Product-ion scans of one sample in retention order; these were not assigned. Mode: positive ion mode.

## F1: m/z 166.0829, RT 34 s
mz 103.052 intens 100
mz 120.079 intens 93
mz 91.054 intens 10
mz 104.056 intens 10
mz 84.955 intens 7
mz 107.070 intens 6
mz 93.069 intens 6
mz 107.050 intens 4
mz 121.083 intens 4
mz 118.066 intens 4
mz 78.036 intens 3
mz 119.072 intens 3
mz 104.038 intens 3
mz 148.069 intens 2
mz 150.091 intens 2
mz 80.050 intens 2

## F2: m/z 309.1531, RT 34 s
mz 275.090 intens 100
mz 181.049 intens 91
mz 231.066 intens 56
mz 225.074 intens 49
mz 260.063 intens 18
mz 275.052 intens 17
mz 276.094 intens 17
mz 242.054 intens 15
mz 220.037 intens 13
mz 120.081 intens 11
mz 129.025 intens 10
mz 232.070 intens 10
mz 145.048 intens 9
mz 163.037 intens 9
mz 139.039 intens 9
mz 202.064 intens 9
mz 226.078 intens 8
mz 173.050 intens 8

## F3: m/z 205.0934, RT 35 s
mz 118.064 intens 100
mz 143.071 intens 70
mz 146.059 intens 53
mz 144.078 intens 49
mz 142.064 intens 40
mz 132.079 intens 37
mz 117.056 intens 28
mz 130.064 intens 28
mz 115.052 intens 24
mz 170.058 intens 19
mz 91.052 intens 16
mz 119.068 intens 13
mz 147.062 intens 12
mz 188.067 intens 12
mz 159.093 intens 10
mz 160.035 intens 7
mz 133.075 intens 7
mz 178.051 intens 6

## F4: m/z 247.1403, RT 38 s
mz 146.059 intens 100
mz 118.064 intens 56
mz 144.080 intens 35
mz 188.070 intens 29
mz 170.059 intens 14
mz 143.071 intens 12
mz 142.065 intens 8
mz 147.065 intens 6
mz 119.066 intens 5
mz 144.047 intens 4
mz 163.041 intens 4
mz 117.066 intens 3
mz 155.055 intens 3
mz 91.054 intens 3
mz 115.051 intens 3
mz 218.994 intens 3
mz 145.084 intens 3
mz 200.992 intens 3

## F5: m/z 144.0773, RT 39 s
mz 144.078 intens 100
mz 115.053 intens 95
mz 117.057 intens 86
mz 142.065 intens 47
mz 127.052 intens 21
mz 116.059 intens 17
mz 91.051 intens 13
mz 128.052 intens 11
mz 89.033 intens 9
mz 90.046 intens 9
mz 104.045 intens 7
mz 118.058 intens 7
mz 129.041 intens 6
mz 119.034 intens 5
mz 98.094 intens 5
mz 95.047 intens 5
mz 125.034 intens 5

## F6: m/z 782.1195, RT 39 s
mz 144.080 intens 100
mz 622.029 intens 24
mz 145.084 intens 10
mz 161.106 intens 10
mz 623.036 intens 2

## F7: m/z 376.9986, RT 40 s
mz 243.087 intens 100
mz 172.085 intens 37
mz 216.079 intens 27
mz 244.093 intens 19
mz 335.169 intens 14
mz 333.148 intens 11
mz 355.189 intens 11
mz 131.975 intens 8
mz 217.074 intens 7
mz 244.055 intens 6
mz 359.124 intens 6
mz 356.196 intens 6
mz 187.073 intens 6
mz 245.929 intens 6
mz 334.169 intens 6
mz 168.004 intens 6
mz 197.036 intens 5
mz 353.954 intens 5

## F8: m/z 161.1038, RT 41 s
mz 144.079 intens 100
mz 143.072 intens 75
mz 117.057 intens 23
mz 115.052 intens 22
mz 103.054 intens 17
mz 116.058 intens 16
mz 155.060 intens 13
mz 145.081 intens 10
mz 91.051 intens 10
mz 127.053 intens 8
mz 89.036 intens 7
mz 128.049 intens 7
mz 156.059 intens 7
mz 144.045 intens 4
mz 142.064 intens 4
mz 118.063 intens 4
mz 129.051 intens 4
mz 116.962 intens 4

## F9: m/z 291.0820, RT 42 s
mz 139.040 intens 100
mz 123.044 intens 98
mz 161.059 intens 34
mz 147.042 intens 31
mz 207.066 intens 28
mz 179.068 intens 20
mz 111.043 intens 15
mz 143.050 intens 14
mz 140.041 intens 13
mz 148.048 intens 11
mz 165.053 intens 11
mz 119.048 intens 10
mz 157.086 intens 9
mz 145.049 intens 9
mz 163.036 intens 8
mz 218.870 intens 7
mz 119.085 intens 7
mz 139.010 intens 6

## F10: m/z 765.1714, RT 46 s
mz 463.141 intens 100
mz 721.952 intens 27
mz 464.144 intens 23
mz 677.965 intens 13
mz 602.017 intens 13
mz 317.084 intens 10
mz 739.959 intens 9
mz 695.960 intens 8
mz 465.148 intens 8
mz 331.097 intens 7
mz 540.007 intens 6
mz 464.090 intens 6
mz 325.039 intens 6
mz 691.914 intens 6
mz 678.940 intens 5
mz 219.016 intens 5
mz 242.261 intens 5

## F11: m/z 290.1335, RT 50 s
mz 168.101 intens 100
mz 150.092 intens 21
mz 105.030 intens 19
mz 169.103 intens 10
mz 119.048 intens 9
mz 106.036 intens 8
mz 272.133 intens 5
mz 94.062 intens 5
mz 139.039 intens 4
mz 122.095 intens 4
mz 140.070 intens 4
mz 123.106 intens 4
mz 100.072 intens 3
mz 82.058 intens 3
mz 136.087 intens 3
mz 137.063 intens 3
mz 91.052 intens 3
mz 225.049 intens 3

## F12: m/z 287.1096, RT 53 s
mz 168.101 intens 100
mz 243.085 intens 33
mz 173.105 intens 31
mz 172.086 intens 24
mz 216.074 intens 21
mz 105.030 intens 13
mz 287.110 intens 13
mz 150.091 intens 11
mz 119.050 intens 9
mz 174.107 intens 7
mz 244.113 intens 7
mz 217.080 intens 5
mz 272.131 intens 5
mz 269.101 intens 5
mz 216.118 intens 5
mz 146.099 intens 4
mz 201.080 intens 4
mz 245.108 intens 4

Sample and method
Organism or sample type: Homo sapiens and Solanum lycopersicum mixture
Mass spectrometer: maXis
Study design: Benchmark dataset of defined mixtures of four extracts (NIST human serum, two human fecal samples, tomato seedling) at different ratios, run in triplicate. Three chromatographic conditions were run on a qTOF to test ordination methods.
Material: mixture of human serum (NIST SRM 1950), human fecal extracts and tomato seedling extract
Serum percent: 20
Extract: 70/30 methanol/water, SPE Oasis HLB
Title: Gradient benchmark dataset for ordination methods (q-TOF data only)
